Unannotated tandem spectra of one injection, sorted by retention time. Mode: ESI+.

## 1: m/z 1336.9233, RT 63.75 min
- mz[674.9344] = 403
- mz[727.5580] = 446
- mz[728.3748] = 340
- mz[730.8018] = 319
- mz[731.6986] = 423
- mz[949.2042] = 468
- mz[1055.1598] = 541
- mz[1072.0549] = 433
- mz[1108.4946] = 411
- mz[1136.4398] = 301
- mz[1221.7488] = 684
- mz[1234.0060] = 462
- mz[1300.6360] = 627
- mz[1319.4531] = 999

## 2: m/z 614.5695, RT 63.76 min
- mz[118.1224] = 81
- mz[264.2692] = 44
- mz[292.2991] = 97
- mz[297.3319] = 39
- mz[353.3957] = 31
- mz[371.3716] = 74
- mz[385.3891] = 46
- mz[398.3977] = 36
- mz[399.4013] = 44
- mz[427.4339] = 36
- mz[483.5327] = 60
- mz[496.5449] = 175
- mz[497.5485] = 999
- mz[551.5933] = 231

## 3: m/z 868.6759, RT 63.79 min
- mz[184.0584] = 999
- mz[184.7780] = 70
- mz[208.1030] = 43
- mz[496.6957] = 58
- mz[497.6817] = 100
- mz[498.7230] = 103
- mz[609.4155] = 148
- mz[661.8500] = 55
- mz[683.7812] = 614
- mz[781.8759] = 51
- mz[808.9689] = 183
- mz[809.9160] = 102
- mz[850.9392] = 80
- mz[851.8567] = 65

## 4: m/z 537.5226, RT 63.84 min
- mz[125.1436] = 48
- mz[127.1058] = 99
- mz[155.1622] = 145
- mz[225.2570] = 314
- mz[281.3322] = 712
- mz[282.2825] = 74
- mz[495.7800] = 59
- mz[501.7434] = 51
- mz[504.2726] = 208
- mz[508.7632] = 98
- mz[509.8479] = 127
- mz[518.8294] = 193
- mz[520.0541] = 999
- mz[520.8795] = 42

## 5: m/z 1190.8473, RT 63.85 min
- mz[449.3971] = 185
- mz[453.4169] = 142
- mz[581.7004] = 161
- mz[587.7692] = 144
- mz[605.6120] = 159
- mz[685.9269] = 231
- mz[686.9351] = 190
- mz[704.1581] = 278
- mz[705.0302] = 359
- mz[1028.4497] = 344
- mz[1029.4043] = 228
- mz[1159.3134] = 160
- mz[1172.5535] = 263
- mz[1173.2393] = 999

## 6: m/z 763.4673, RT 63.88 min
- mz[184.2078] = 384
- mz[281.1991] = 102
- mz[282.1466] = 130
- mz[283.1420] = 104
- mz[284.1956] = 115
- mz[322.1765] = 473
- mz[406.9336] = 123
- mz[431.2717] = 82
- mz[505.2900] = 123
- mz[506.2935] = 175
- mz[507.3260] = 140
- mz[508.3074] = 135
- mz[578.7856] = 139
- mz[746.4161] = 999

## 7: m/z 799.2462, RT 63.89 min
- mz[184.1378] = 999
- mz[547.6472] = 35
- mz[560.5739] = 49
- mz[658.8451] = 653
- mz[659.9114] = 292
- mz[725.7858] = 28
- mz[739.9237] = 45
- mz[740.9130] = 96
- mz[756.9144] = 22
- mz[781.9131] = 197
- mz[782.9878] = 190

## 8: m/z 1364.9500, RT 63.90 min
- mz[425.8592] = 432
- mz[725.7279] = 506
- mz[726.8715] = 645
- mz[760.8743] = 645
- mz[1132.3041] = 814
- mz[1165.6471] = 443
- mz[1264.1371] = 457
- mz[1268.4049] = 458
- mz[1301.1243] = 622
- mz[1307.2939] = 872
- mz[1329.4061] = 751
- mz[1343.0630] = 471
- mz[1347.1035] = 999
- mz[1347.7554] = 549

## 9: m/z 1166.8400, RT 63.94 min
- mz[563.8453] = 288
- mz[566.7108] = 482
- mz[590.4498] = 325
- mz[661.0958] = 493
- mz[678.8910] = 485
- mz[719.7918] = 348
- mz[758.0481] = 387
- mz[822.8284] = 346
- mz[985.2642] = 305
- mz[1069.2106] = 391
- mz[1094.7161] = 618
- mz[1108.6044] = 999
- mz[1149.3556] = 839
- mz[1150.1721] = 422

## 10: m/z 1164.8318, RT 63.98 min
- mz[559.0813] = 401
- mz[603.7756] = 248
- mz[649.1113] = 523
- mz[659.0256] = 273
- mz[660.1672] = 701
- mz[661.2028] = 385
- mz[676.9589] = 425
- mz[678.0784] = 479
- mz[726.8621] = 386
- mz[841.1290] = 377
- mz[974.9535] = 472
- mz[1002.8420] = 519
- mz[1023.1263] = 314
- mz[1147.1516] = 999

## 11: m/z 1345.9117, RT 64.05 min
- mz[539.3677] = 672
- mz[673.0101] = 552
- mz[760.7014] = 481
- mz[823.9200] = 491
- mz[960.2142] = 607
- mz[1160.1912] = 587
- mz[1285.4930] = 612
- mz[1288.5585] = 747
- mz[1300.4689] = 512
- mz[1311.5929] = 762
- mz[1314.2822] = 897
- mz[1324.4550] = 435
- mz[1327.7295] = 627
- mz[1328.7197] = 999

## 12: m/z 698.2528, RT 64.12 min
- mz[149.0447] = 631
- mz[167.0553] = 241
- mz[209.0112] = 42
- mz[221.0840] = 999
- mz[225.0426] = 912
- mz[227.0215] = 52
- mz[239.0945] = 659
- mz[281.0509] = 291
- mz[295.1028] = 442
- mz[299.0615] = 557
- mz[313.1134] = 80
- mz[355.0695] = 107
- mz[359.0285] = 34
- mz[369.1213] = 189

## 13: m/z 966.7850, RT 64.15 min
- mz[283.1986] = 344
- mz[310.3795] = 411
- mz[468.7544] = 250
- mz[469.7559] = 440
- mz[497.7647] = 488
- mz[561.9326] = 413
- mz[587.7090] = 373
- mz[596.9572] = 478
- mz[597.9034] = 475
- mz[601.7961] = 426
- mz[906.9536] = 648
- mz[909.0695] = 319
- mz[949.0471] = 999
- mz[950.0879] = 373

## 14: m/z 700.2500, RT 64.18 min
- mz[149.0448] = 785
- mz[167.0552] = 257
- mz[221.0841] = 999
- mz[222.0847] = 254
- mz[223.0808] = 296
- mz[225.0428] = 858
- mz[226.0431] = 242
- mz[227.0386] = 257
- mz[239.0947] = 596
- mz[281.0510] = 215
- mz[295.1029] = 337
- mz[297.1007] = 225
- mz[299.0616] = 434
- mz[301.0584] = 267

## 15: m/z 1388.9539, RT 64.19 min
- mz[677.7665] = 292
- mz[782.6744] = 311
- mz[812.9604] = 230
- mz[869.7146] = 201
- mz[894.1234] = 205
- mz[912.0237] = 200
- mz[1021.5479] = 234
- mz[1025.2676] = 578
- mz[1313.8582] = 244
- mz[1343.4070] = 196
- mz[1359.7206] = 221
- mz[1370.4304] = 249
- mz[1371.6986] = 999
- mz[1372.5028] = 366

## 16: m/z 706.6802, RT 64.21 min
- mz[95.0671] = 63
- mz[105.1343] = 59
- mz[146.0491] = 54
- mz[153.1679] = 67
- mz[178.1017] = 57
- mz[184.0733] = 999
- mz[185.0753] = 100
- mz[185.8070] = 53
- mz[193.1890] = 59
- mz[253.1420] = 62
- mz[289.7478] = 60
- mz[426.0481] = 62
- mz[496.5359] = 101
- mz[573.8881] = 59

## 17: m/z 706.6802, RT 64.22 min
- mz[184.1999] = 293
- mz[184.9494] = 62
- mz[497.6633] = 62
- mz[551.7748] = 61
- mz[580.6130] = 82
- mz[631.0925] = 91
- mz[631.8804] = 705
- mz[648.8398] = 66
- mz[649.8447] = 999
- mz[651.7699] = 98
- mz[674.8867] = 106
- mz[688.9407] = 76
- mz[689.9170] = 173
- mz[690.8696] = 92

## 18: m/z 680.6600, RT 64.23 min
- mz[95.0855] = 48
- mz[97.1012] = 47
- mz[109.1011] = 33
- mz[123.1171] = 28
- mz[252.2684] = 55
- mz[264.2684] = 459
- mz[265.2523] = 157
- mz[282.2790] = 687
- mz[300.2893] = 674
- mz[318.3001] = 275
- mz[363.3615] = 74
- mz[380.3873] = 29
- mz[644.6327] = 217
- mz[662.6433] = 999

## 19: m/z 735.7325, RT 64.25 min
- mz[184.1085] = 344
- mz[185.1405] = 41
- mz[593.8575] = 23
- mz[594.7890] = 96
- mz[630.8087] = 579
- mz[648.8208] = 999
- mz[649.6552] = 49
- mz[679.8325] = 31
- mz[716.9769] = 42
- mz[717.9604] = 110
- mz[718.9705] = 50

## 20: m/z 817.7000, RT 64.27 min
- mz[184.1265] = 999
- mz[185.1033] = 345
- mz[186.1085] = 89
- mz[632.8690] = 144
- mz[799.8905] = 417

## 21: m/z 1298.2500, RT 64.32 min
- mz[400.3382] = 439
- mz[665.6248] = 342
- mz[675.6074] = 322
- mz[683.6698] = 428
- mz[695.7809] = 707
- mz[948.1299] = 317
- mz[1005.0370] = 302
- mz[1071.0131] = 328
- mz[1095.9408] = 999
- mz[1124.8873] = 459
- mz[1234.7462] = 334
- mz[1262.4205] = 474
- mz[1266.3444] = 385
- mz[1274.8837] = 322

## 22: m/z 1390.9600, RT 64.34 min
- mz[661.4292] = 713
- mz[753.0472] = 748
- mz[779.9452] = 532
- mz[819.7085] = 384
- mz[843.4357] = 999
- mz[844.5455] = 321
- mz[853.7700] = 346
- mz[1025.0868] = 593
- mz[1026.2494] = 739
- mz[1027.1995] = 667
- mz[1188.2720] = 356
- mz[1189.2867] = 438
- mz[1255.2573] = 330
- mz[1349.0659] = 604

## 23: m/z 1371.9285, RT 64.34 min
- mz[549.7976] = 689
- mz[662.7752] = 510
- mz[724.7877] = 549
- mz[794.7814] = 534
- mz[819.7458] = 463
- mz[914.1611] = 536
- mz[960.5333] = 562
- mz[1050.0588] = 521
- mz[1053.4283] = 759
- mz[1137.2533] = 704
- mz[1298.4360] = 902
- mz[1312.1318] = 591
- mz[1353.6415] = 999
- mz[1363.0771] = 568

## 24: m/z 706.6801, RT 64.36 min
- mz[184.1949] = 90
- mz[453.4371] = 22
- mz[545.8822] = 20
- mz[580.4688] = 24
- mz[630.3141] = 44
- mz[630.9395] = 414
- mz[648.8219] = 999
- mz[649.7545] = 50
- mz[659.9093] = 44
- mz[688.0118] = 33
- mz[688.9626] = 103
- mz[689.8612] = 31
- mz[690.6967] = 33

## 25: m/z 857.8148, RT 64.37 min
- mz[184.1037] = 980
- mz[185.1102] = 183
- mz[603.7963] = 66
- mz[671.9260] = 85
- mz[672.8130] = 167
- mz[716.8781] = 230
- mz[798.1210] = 112
- mz[798.9503] = 226
- mz[799.9518] = 217
- mz[815.9297] = 75
- mz[822.9231] = 90
- mz[826.6854] = 78
- mz[839.9688] = 999
- mz[841.0295] = 138

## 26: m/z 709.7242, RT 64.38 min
- mz[604.9745] = 209
- mz[622.8330] = 487
- mz[633.9480] = 120
- mz[646.9993] = 49
- mz[650.8086] = 67
- mz[651.8350] = 159
- mz[653.7178] = 999
- mz[655.1527] = 46
- mz[664.7913] = 115
- mz[674.9536] = 92
- mz[681.8986] = 41
- mz[690.9316] = 144
- mz[691.8906] = 328
- mz[692.8167] = 415

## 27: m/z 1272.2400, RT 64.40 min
- mz[522.8213] = 365
- mz[633.9490] = 409
- mz[665.0002] = 361
- mz[685.0991] = 668
- mz[686.2316] = 705
- mz[709.9277] = 347
- mz[738.5017] = 345
- mz[791.7971] = 500
- mz[837.8722] = 502
- mz[973.2028] = 428
- mz[1153.2103] = 352
- mz[1161.3098] = 399
- mz[1215.0571] = 371
- mz[1254.4526] = 999

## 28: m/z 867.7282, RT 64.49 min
- mz[184.1697] = 710
- mz[496.7464] = 144
- mz[497.7843] = 249
- mz[498.7245] = 44
- mz[683.9215] = 41
- mz[684.8539] = 44
- mz[726.9131] = 86
- mz[780.9135] = 48
- mz[806.9703] = 87
- mz[807.9396] = 999
- mz[808.9255] = 645
- mz[824.9337] = 48
- mz[849.3044] = 42
- mz[850.0192] = 419

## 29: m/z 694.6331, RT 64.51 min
- mz[395.4627] = 44
- mz[427.4299] = 58
- mz[454.6804] = 32
- mz[617.8976] = 41
- mz[631.7720] = 63
- mz[636.8970] = 36
- mz[638.8192] = 58
- mz[649.8845] = 64
- mz[658.9478] = 84
- mz[659.8157] = 345
- mz[664.7452] = 34
- mz[675.8957] = 455
- mz[676.8733] = 999
- mz[677.8135] = 728

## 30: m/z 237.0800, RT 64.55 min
- mz[116.9682] = 884
- mz[134.9787] = 92
- mz[152.9892] = 28
- mz[195.0361] = 999
- mz[237.0834] = 50

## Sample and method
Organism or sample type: Homo sapiens
MS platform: LTQ Orbitrap Velos
Study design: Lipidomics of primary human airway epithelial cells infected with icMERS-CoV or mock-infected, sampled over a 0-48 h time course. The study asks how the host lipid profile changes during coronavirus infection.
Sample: method: lipidomics LC-MS/MS positive mode, HSS T3 column, LTQ Orbitrap Velos; treatment: mock infection; material: primary human airway epithelial cells; time: 0 h
Study: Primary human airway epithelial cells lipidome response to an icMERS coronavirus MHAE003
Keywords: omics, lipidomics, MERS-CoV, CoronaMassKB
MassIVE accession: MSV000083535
